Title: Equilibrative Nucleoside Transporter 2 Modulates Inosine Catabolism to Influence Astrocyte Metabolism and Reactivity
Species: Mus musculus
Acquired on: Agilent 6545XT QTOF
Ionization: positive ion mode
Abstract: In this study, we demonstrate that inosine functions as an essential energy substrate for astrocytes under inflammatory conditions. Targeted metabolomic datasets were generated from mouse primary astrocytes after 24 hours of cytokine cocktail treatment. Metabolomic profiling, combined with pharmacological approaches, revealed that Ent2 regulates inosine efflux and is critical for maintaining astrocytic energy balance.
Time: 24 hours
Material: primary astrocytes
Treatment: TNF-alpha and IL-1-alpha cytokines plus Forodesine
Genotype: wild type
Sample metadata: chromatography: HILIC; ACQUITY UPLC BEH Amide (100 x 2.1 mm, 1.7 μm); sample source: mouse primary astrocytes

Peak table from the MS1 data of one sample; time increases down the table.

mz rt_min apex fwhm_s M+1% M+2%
174.160 15.32 2.5e2 3 - -
78.956 15.34 3.1e2 13 - -
169.133 15.36 2.8e2 7 - -
162.900 15.38 3.1e2 7 - -
391.284 15.38 2.9e2 7 - -
156.139 15.39 3.4e2 13 - -
124.076 15.39 6.2e2 42 - -
79.054 15.42 2.8e2 4 - -
82.914 15.44 3.2e2 12 - -
82.065 15.44 2.5e2 4 - -
391.284 15.46 3.2e2 9 - -
169.086 15.46 2.9e2 9 - -
101.060 15.46 2.8e2 2 - -
195.122 15.48 4.3e2 21 - -
176.875 15.49 3.5e2 5 - -
184.920 15.49 3.3e2 4 - -
93.070 15.50 3.2e2 7 - -
393.285 15.50 3.2e2 3 - -
97.065 15.51 5.7e2 11 - -
118.123 15.52 2.6e2 3 - -
115.076 15.54 2.4e2 3 - -
119.088 15.55 3.1e2 10 - -
156.139 15.56 3.0e2 8 - -
101.060 15.57 2.5e2 2 - -
113.060 15.59 4.0e2 20 - -
99.044 15.59 3.7e2 14 - -
139.051 15.60 2.7e2 12 - -
393.285 15.61 3.6e2 9 - -
77.038 15.62 4.4e2 14 - -
391.283 15.62 3.2e2 6 - -
110.071 15.64 3.9e2 15 - -
425.362 15.64 2.6e2 3 - -
184.920 15.65 3.0e2 4 - -
82.914 15.65 2.9e2 3 - -
119.088 15.65 2.7e2 2 - -
123.092 15.66 3.2e2 5 - -
100.077 15.69 3.9e2 19 - -
109.101 15.70 3.6e2 5 - -
171.149 15.71 3.7e2 20 - -
104.071 15.72 3.8e2 17 - -
91.054 15.75 2.7e2 5 - -
101.060 15.76 3.2e2 9 - -
100.082 15.77 3.5e2 4 - -
81.913 15.77 3.2e2 6 - -
123.055 15.79 2.8e2 5 - -
153.091 15.80 2.7e2 7 - -
425.362 15.81 3.0e2 4 - -
112.076 15.81 3.0e2 4 - -
169.086 15.83 3.7e2 3 - -
78.956 15.83 3.2e2 6 - -
393.285 15.84 3.6e2 6 - -
81.913 15.84 3.1e2 2 - -
156.139 15.85 3.3e2 10 - -
119.087 15.88 3.2e2 4 - -
109.101 15.89 3.4e2 11 - -
425.362 15.94 2.6e2 4 - -
